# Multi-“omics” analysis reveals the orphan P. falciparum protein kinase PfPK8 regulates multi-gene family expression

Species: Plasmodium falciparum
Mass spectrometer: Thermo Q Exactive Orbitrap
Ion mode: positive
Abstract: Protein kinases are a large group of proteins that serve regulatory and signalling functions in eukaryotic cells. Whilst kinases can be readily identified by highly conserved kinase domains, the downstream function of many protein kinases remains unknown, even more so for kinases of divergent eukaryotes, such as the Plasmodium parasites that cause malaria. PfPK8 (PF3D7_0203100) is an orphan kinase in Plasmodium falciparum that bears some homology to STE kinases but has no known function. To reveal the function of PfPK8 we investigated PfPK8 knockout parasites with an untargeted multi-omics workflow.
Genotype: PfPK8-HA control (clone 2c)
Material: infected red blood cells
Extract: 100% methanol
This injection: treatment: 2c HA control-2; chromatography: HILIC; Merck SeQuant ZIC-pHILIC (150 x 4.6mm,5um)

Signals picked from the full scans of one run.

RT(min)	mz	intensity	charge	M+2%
29.85	340.303	2.2e5	2	-
29.93	100.112	1.2e5	-	-
29.95	340.224	1.5e5	-	-
30.54	340.304	2.4e5	2	-
30.54	453.411	1.2e5	-	-
30.54	340.203	1.2e5	-	-
30.63	340.225	1.5e5	-	-
30.72	340.215	2.7e5	2	-
30.72	340.316	1.2e5	2	-
30.97	340.303	2.4e5	1	-
30.97	340.225	1.5e5	-	-
31.16	340.205	1.5e5	-	-
31.35	340.294	1.7e5	2	-
31.40	340.315	1.8e5	-	-
31.48	100.112	1.1e5	-	-
31.65	340.225	2.5e5	-	-
31.67	100.112	1.1e5	-	-
31.78	340.717	1.4e5	-	-
